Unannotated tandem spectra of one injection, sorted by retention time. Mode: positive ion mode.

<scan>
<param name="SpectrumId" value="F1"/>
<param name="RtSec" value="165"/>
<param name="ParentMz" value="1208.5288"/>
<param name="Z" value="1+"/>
<peak_list>
<peak mz="126.0221" intensity="16"/>
<peak mz="208.0647" intensity="5"/>
<peak mz="209.1328" intensity="8"/>
<peak mz="213.1642" intensity="3"/>
<peak mz="227.1438" intensity="9"/>
<peak mz="319.2426" intensity="18"/>
<peak mz="337.2530" intensity="39"/>
<peak mz="462.2680" intensity="100"/>
<peak mz="480.2785" intensity="25"/>
<peak mz="498.2892" intensity="20"/>
<peak mz="516.3005" intensity="8"/>
<peak mz="533.3261" intensity="5"/>
</peak_list>
</scan>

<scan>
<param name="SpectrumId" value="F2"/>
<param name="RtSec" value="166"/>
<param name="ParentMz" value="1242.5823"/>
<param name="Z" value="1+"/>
<peak_list>
<peak mz="126.0222" intensity="9"/>
<peak mz="208.0643" intensity="5"/>
<peak mz="209.1336" intensity="6"/>
<peak mz="227.1428" intensity="5"/>
<peak mz="319.2422" intensity="16"/>
<peak mz="337.2532" intensity="37"/>
<peak mz="462.2681" intensity="100"/>
<peak mz="480.2793" intensity="23"/>
<peak mz="498.2896" intensity="15"/>
<peak mz="516.3003" intensity="5"/>
<peak mz="533.3234" intensity="5"/>
<peak mz="613.2851" intensity="5"/>
</peak_list>
</scan>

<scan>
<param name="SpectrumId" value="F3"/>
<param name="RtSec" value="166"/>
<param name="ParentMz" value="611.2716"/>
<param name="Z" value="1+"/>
<peak_list>
<peak mz="86.0967" intensity="23"/>
<peak mz="126.0223" intensity="22"/>
<peak mz="197.1315" intensity="3"/>
<peak mz="199.1475" intensity="4"/>
<peak mz="199.1804" intensity="18"/>
<peak mz="208.0641" intensity="17"/>
<peak mz="209.1328" intensity="3"/>
<peak mz="211.1474" intensity="3"/>
<peak mz="215.1396" intensity="54"/>
<peak mz="227.1439" intensity="7"/>
<peak mz="227.1760" intensity="16"/>
<peak mz="229.1576" intensity="3"/>
<peak mz="235.1487" intensity="6"/>
<peak mz="245.1138" intensity="4"/>
<peak mz="253.1591" intensity="8"/>
<peak mz="261.1657" intensity="3"/>
<peak mz="279.1745" intensity="3"/>
<peak mz="284.1975" intensity="31"/>
<peak mz="317.2272" intensity="13"/>
<peak mz="335.2374" intensity="65"/>
<peak mz="353.2478" intensity="15"/>
<peak mz="369.2864" intensity="14"/>
<peak mz="378.1741" intensity="4"/>
<peak mz="397.2825" intensity="4"/>
<peak mz="460.2523" intensity="54"/>
<peak mz="478.2634" intensity="100"/>
<peak mz="496.2740" intensity="20"/>
<peak mz="514.2844" intensity="38"/>
<peak mz="531.3079" intensity="7"/>
</peak_list>
</scan>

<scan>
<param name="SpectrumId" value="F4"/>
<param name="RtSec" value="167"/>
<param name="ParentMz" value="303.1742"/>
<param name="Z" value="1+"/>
<peak_list>
<peak mz="124.0760" intensity="18"/>
<peak mz="138.0916" intensity="4"/>
<peak mz="180.1022" intensity="100"/>
<peak mz="229.1345" intensity="10"/>
<peak mz="243.1132" intensity="7"/>
<peak mz="257.1289" intensity="61"/>
<peak mz="285.1239" intensity="22"/>
</peak_list>
</scan>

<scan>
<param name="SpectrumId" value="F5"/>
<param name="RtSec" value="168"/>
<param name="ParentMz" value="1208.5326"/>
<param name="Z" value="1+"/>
<peak_list>
<peak mz="126.0222" intensity="17"/>
<peak mz="199.1479" intensity="4"/>
<peak mz="208.0645" intensity="7"/>
<peak mz="209.1333" intensity="7"/>
<peak mz="227.1436" intensity="7"/>
<peak mz="319.2432" intensity="20"/>
<peak mz="337.2531" intensity="41"/>
<peak mz="462.2683" intensity="100"/>
<peak mz="480.2794" intensity="27"/>
<peak mz="498.2895" intensity="15"/>
<peak mz="516.2987" intensity="8"/>
</peak_list>
</scan>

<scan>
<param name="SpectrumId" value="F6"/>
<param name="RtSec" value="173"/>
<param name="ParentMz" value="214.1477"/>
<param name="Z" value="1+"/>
<peak_list>
<peak mz="81.0702" intensity="14"/>
<peak mz="99.0806" intensity="6"/>
<peak mz="116.0708" intensity="100"/>
<peak mz="168.1385" intensity="6"/>
<peak mz="214.1441" intensity="12"/>
</peak_list>
</scan>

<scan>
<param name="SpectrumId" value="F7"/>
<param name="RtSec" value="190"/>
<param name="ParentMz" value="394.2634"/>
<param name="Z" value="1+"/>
<peak_list>
<peak mz="81.0703" intensity="3"/>
<peak mz="95.0859" intensity="4"/>
<peak mz="99.0802" intensity="3"/>
<peak mz="107.0495" intensity="4"/>
<peak mz="107.0859" intensity="4"/>
<peak mz="119.0858" intensity="3"/>
<peak mz="126.1221" intensity="4"/>
<peak mz="135.0805" intensity="59"/>
<peak mz="135.1171" intensity="4"/>
<peak mz="148.0764" intensity="10"/>
<peak mz="187.1117" intensity="5"/>
<peak mz="209.1175" intensity="100"/>
<peak mz="209.8198" intensity="4"/>
<peak mz="211.1124" intensity="23"/>
<peak mz="211.1479" intensity="4"/>
<peak mz="215.1068" intensity="4"/>
<peak mz="249.1660" intensity="8"/>
<peak mz="267.1749" intensity="95"/>
<peak mz="273.1611" intensity="5"/>
<peak mz="285.1860" intensity="35"/>
<peak mz="293.6893" intensity="4"/>
<peak mz="313.1802" intensity="17"/>
<peak mz="323.2392" intensity="4"/>
<peak mz="331.1911" intensity="74"/>
<peak mz="341.2472" intensity="25"/>
<peak mz="342.2387" intensity="4"/>
<peak mz="359.2580" intensity="5"/>
<peak mz="376.2492" intensity="13"/>
<peak mz="394.2652" intensity="5"/>
</peak_list>
</scan>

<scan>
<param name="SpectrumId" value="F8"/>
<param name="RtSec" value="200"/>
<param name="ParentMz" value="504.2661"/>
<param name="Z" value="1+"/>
<peak_list>
<peak mz="145.1013" intensity="5"/>
<peak mz="148.0041" intensity="53"/>
<peak mz="159.1174" intensity="3"/>
<peak mz="161.1329" intensity="4"/>
<peak mz="197.1323" intensity="6"/>
<peak mz="199.1486" intensity="4"/>
<peak mz="211.1485" intensity="4"/>
<peak mz="213.1636" intensity="5"/>
<peak mz="225.1637" intensity="7"/>
<peak mz="227.1431" intensity="4"/>
<peak mz="231.1742" intensity="4"/>
<peak mz="235.1487" intensity="7"/>
<peak mz="243.1384" intensity="29"/>
<peak mz="245.1538" intensity="6"/>
<peak mz="253.1596" intensity="6"/>
<peak mz="271.1699" intensity="7"/>
<peak mz="285.1856" intensity="4"/>
<peak mz="297.1854" intensity="4"/>
<peak mz="299.2022" intensity="4"/>
<peak mz="307.2421" intensity="33"/>
<peak mz="311.2003" intensity="4"/>
<peak mz="317.2261" intensity="7"/>
<peak mz="325.2542" intensity="5"/>
<peak mz="335.2376" intensity="23"/>
<peak mz="353.2481" intensity="100"/>
<peak mz="371.2588" intensity="88"/>
<peak mz="389.2696" intensity="48"/>
<peak mz="407.2801" intensity="33"/>
<peak mz="486.2659" intensity="38"/>
</peak_list>
</scan>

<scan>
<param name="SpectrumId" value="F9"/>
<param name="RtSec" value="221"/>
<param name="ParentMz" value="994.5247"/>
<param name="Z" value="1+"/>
<peak_list>
<peak mz="319.2430" intensity="3"/>
<peak mz="337.2523" intensity="5"/>
<peak mz="355.2636" intensity="100"/>
<peak mz="373.2741" intensity="83"/>
<peak mz="391.2837" intensity="4"/>
<peak mz="408.3104" intensity="12"/>
<peak mz="426.3211" intensity="3"/>
</peak_list>
</scan>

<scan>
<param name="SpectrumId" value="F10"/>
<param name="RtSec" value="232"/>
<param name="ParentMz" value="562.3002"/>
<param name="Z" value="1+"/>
<peak_list>
<peak mz="75.0267" intensity="22"/>
<peak mz="92.0530" intensity="5"/>
<peak mz="174.0949" intensity="4"/>
<peak mz="209.1331" intensity="4"/>
<peak mz="213.1641" intensity="4"/>
<peak mz="243.1740" intensity="3"/>
<peak mz="319.2427" intensity="7"/>
<peak mz="337.2536" intensity="11"/>
<peak mz="365.2834" intensity="7"/>
<peak mz="383.2942" intensity="9"/>
<peak mz="411.2899" intensity="15"/>
<peak mz="428.2988" intensity="33"/>
<peak mz="429.3005" intensity="100"/>
<peak mz="446.3106" intensity="8"/>
<peak mz="464.3237" intensity="3"/>
<peak mz="482.3484" intensity="64"/>
</peak_list>
</scan>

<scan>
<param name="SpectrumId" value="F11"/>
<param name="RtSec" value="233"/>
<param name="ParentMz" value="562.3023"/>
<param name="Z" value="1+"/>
<peak_list>
<peak mz="75.0267" intensity="18"/>
<peak mz="92.0528" intensity="3"/>
<peak mz="159.1169" intensity="4"/>
<peak mz="209.1324" intensity="4"/>
<peak mz="213.1641" intensity="3"/>
<peak mz="243.1753" intensity="3"/>
<peak mz="319.2421" intensity="3"/>
<peak mz="337.2534" intensity="7"/>
<peak mz="365.2844" intensity="9"/>
<peak mz="383.2949" intensity="8"/>
<peak mz="411.2895" intensity="15"/>
<peak mz="428.2985" intensity="22"/>
<peak mz="429.3004" intensity="100"/>
<peak mz="446.3098" intensity="6"/>
<peak mz="464.3315" intensity="4"/>
<peak mz="482.3481" intensity="64"/>
</peak_list>
</scan>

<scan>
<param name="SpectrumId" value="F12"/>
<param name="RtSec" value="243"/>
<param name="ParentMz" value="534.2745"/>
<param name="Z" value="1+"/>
<peak_list>
<peak mz="393.2101" intensity="3"/>
<peak mz="411.2250" intensity="7"/>
<peak mz="429.2316" intensity="24"/>
<peak mz="447.2424" intensity="51"/>
<peak mz="465.2531" intensity="100"/>
<peak mz="483.2650" intensity="7"/>
<peak mz="493.2490" intensity="21"/>
<peak mz="511.2583" intensity="12"/>
</peak_list>
</scan>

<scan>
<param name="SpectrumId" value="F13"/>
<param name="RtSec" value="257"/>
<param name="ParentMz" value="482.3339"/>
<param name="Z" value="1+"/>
<peak_list>
<peak mz="75.0266" intensity="100"/>
<peak mz="92.0530" intensity="23"/>
<peak mz="95.0857" intensity="4"/>
<peak mz="131.0859" intensity="3"/>
<peak mz="145.1013" intensity="3"/>
<peak mz="157.1017" intensity="3"/>
<peak mz="159.1171" intensity="5"/>
<peak mz="161.1325" intensity="5"/>
<peak mz="211.1484" intensity="3"/>
<peak mz="213.1637" intensity="3"/>
<peak mz="319.2440" intensity="4"/>
<peak mz="337.2529" intensity="10"/>
<peak mz="393.2791" intensity="4"/>
<peak mz="398.3073" intensity="4"/>
<peak mz="411.2906" intensity="8"/>
<peak mz="416.3155" intensity="4"/>
<peak mz="428.2981" intensity="11"/>
<peak mz="429.3007" intensity="6"/>
<peak mz="434.3271" intensity="7"/>
<peak mz="446.3092" intensity="24"/>
<peak mz="464.3186" intensity="8"/>
<peak mz="482.3272" intensity="3"/>
</peak_list>
</scan>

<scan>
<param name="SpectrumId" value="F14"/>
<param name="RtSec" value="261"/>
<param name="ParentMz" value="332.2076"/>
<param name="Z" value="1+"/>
<peak_list>
<peak mz="113.0603" intensity="72"/>
<peak mz="114.0634" intensity="29"/>
<peak mz="203.1069" intensity="62"/>
<peak mz="204.1107" intensity="100"/>
<peak mz="244.1413" intensity="17"/>
<peak mz="244.1784" intensity="21"/>
<peak mz="269.1424" intensity="18"/>
<peak mz="276.7871" intensity="18"/>
<peak mz="279.1977" intensity="25"/>
</peak_list>
</scan>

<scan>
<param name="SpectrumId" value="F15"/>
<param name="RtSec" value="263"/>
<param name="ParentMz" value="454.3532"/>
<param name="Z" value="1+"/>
<peak_list>
<peak mz="367.7041" intensity="4"/>
<peak mz="372.7092" intensity="4"/>
<peak mz="379.3835" intensity="4"/>
<peak mz="393.9731" intensity="4"/>
<peak mz="412.2850" intensity="13"/>
<peak mz="413.2869" intensity="100"/>
<peak mz="454.3543" intensity="13"/>
</peak_list>
</scan>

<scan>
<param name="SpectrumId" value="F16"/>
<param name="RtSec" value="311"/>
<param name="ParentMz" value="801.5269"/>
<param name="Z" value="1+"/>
<peak_list>
<peak mz="411.2512" intensity="82"/>
<peak mz="412.2550" intensity="16"/>
<peak mz="413.2661" intensity="100"/>
</peak_list>
</scan>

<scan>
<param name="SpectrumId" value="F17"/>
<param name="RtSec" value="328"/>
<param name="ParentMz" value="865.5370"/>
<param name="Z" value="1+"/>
<peak_list>
<peak mz="80.9482" intensity="78"/>
<peak mz="437.2646" intensity="40"/>
<peak mz="473.2415" intensity="100"/>
</peak_list>
</scan>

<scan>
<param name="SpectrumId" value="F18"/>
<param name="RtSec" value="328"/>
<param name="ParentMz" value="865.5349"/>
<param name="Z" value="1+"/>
<peak_list>
<peak mz="80.9482" intensity="87"/>
<peak mz="437.2648" intensity="42"/>
<peak mz="473.2415" intensity="100"/>
</peak_list>
</scan>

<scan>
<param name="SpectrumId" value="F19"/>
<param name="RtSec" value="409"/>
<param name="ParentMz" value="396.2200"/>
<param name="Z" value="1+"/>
<peak_list>
<peak mz="149.0239" intensity="6"/>
<peak mz="333.1492" intensity="4"/>
<peak mz="335.1666" intensity="30"/>
<peak mz="337.1830" intensity="100"/>
<peak mz="355.1933" intensity="32"/>
</peak_list>
</scan>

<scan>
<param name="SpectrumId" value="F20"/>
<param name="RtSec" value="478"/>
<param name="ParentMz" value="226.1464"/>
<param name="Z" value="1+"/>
<peak_list>
<peak mz="90.9768" intensity="50"/>
<peak mz="158.9641" intensity="5"/>
<peak mz="184.0998" intensity="100"/>
<peak mz="185.1075" intensity="6"/>
<peak mz="186.0773" intensity="4"/>
<peak mz="212.1263" intensity="6"/>
</peak_list>
</scan>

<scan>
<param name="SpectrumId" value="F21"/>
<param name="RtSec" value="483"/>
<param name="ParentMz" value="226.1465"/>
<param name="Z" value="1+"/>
<peak_list>
<peak mz="114.9563" intensity="9"/>
<peak mz="115.9642" intensity="6"/>
<peak mz="116.9720" intensity="4"/>
<peak mz="117.9801" intensity="10"/>
<peak mz="143.9593" intensity="10"/>
<peak mz="161.9700" intensity="16"/>
<peak mz="183.0921" intensity="8"/>
<peak mz="184.0948" intensity="4"/>
<peak mz="211.1232" intensity="100"/>
<peak mz="226.1464" intensity="97"/>
</peak_list>
</scan>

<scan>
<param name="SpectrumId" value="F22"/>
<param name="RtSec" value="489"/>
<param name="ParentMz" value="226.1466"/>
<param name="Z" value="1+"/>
<peak_list>
<peak mz="114.9566" intensity="11"/>
<peak mz="115.9644" intensity="6"/>
<peak mz="116.9723" intensity="4"/>
<peak mz="117.9799" intensity="9"/>
<peak mz="139.9878" intensity="4"/>
<peak mz="143.9594" intensity="9"/>
<peak mz="161.9699" intensity="16"/>
<peak mz="183.0919" intensity="6"/>
<peak mz="184.0956" intensity="4"/>
<peak mz="211.1233" intensity="89"/>
<peak mz="226.1465" intensity="100"/>
</peak_list>
</scan>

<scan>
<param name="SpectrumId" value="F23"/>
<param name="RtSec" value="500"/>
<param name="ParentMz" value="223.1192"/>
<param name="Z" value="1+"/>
<peak_list>
<peak mz="100.1119" intensity="5"/>
<peak mz="113.0826" intensity="3"/>
<peak mz="113.9639" intensity="4"/>
<peak mz="137.0824" intensity="7"/>
<peak mz="138.1024" intensity="4"/>
<peak mz="155.0928" intensity="4"/>
<peak mz="165.0777" intensity="5"/>
<peak mz="166.0654" intensity="63"/>
<peak mz="167.0727" intensity="7"/>
<peak mz="179.0927" intensity="11"/>
<peak mz="182.0835" intensity="15"/>
<peak mz="183.0919" intensity="100"/>
<peak mz="184.0761" intensity="3"/>
</peak_list>
</scan>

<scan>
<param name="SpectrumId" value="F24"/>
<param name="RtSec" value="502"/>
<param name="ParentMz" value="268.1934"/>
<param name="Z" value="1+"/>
<peak_list>
<peak mz="90.9768" intensity="22"/>
<peak mz="158.9644" intensity="6"/>
<peak mz="167.0686" intensity="3"/>
<peak mz="183.0922" intensity="5"/>
<peak mz="184.0976" intensity="11"/>
<peak mz="211.1233" intensity="100"/>
<peak mz="253.1706" intensity="14"/>
<peak mz="268.1931" intensity="64"/>
</peak_list>
</scan>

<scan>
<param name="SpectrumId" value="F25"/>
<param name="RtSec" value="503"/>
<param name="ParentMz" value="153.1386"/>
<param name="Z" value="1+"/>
<peak_list>
<peak mz="79.9969" intensity="16"/>
<peak mz="84.0115" intensity="4"/>
<peak mz="89.0021" intensity="100"/>
<peak mz="92.0065" intensity="3"/>
<peak mz="98.0074" intensity="19"/>
<peak mz="100.0143" intensity="7"/>
<peak mz="101.0115" intensity="17"/>
<peak mz="102.0221" intensity="7"/>
<peak mz="112.0066" intensity="5"/>
<peak mz="112.0181" intensity="13"/>
<peak mz="117.9596" intensity="38"/>
<peak mz="118.9676" intensity="4"/>
<peak mz="130.0169" intensity="13"/>
<peak mz="135.9703" intensity="21"/>
<peak mz="140.9757" intensity="11"/>
<peak mz="153.1388" intensity="44"/>
</peak_list>
</scan>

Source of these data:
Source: Mus musculus
Instrument: Q Exactive
Material: feces
Dataset: IHCair BSH mouse fecal QE
Tags: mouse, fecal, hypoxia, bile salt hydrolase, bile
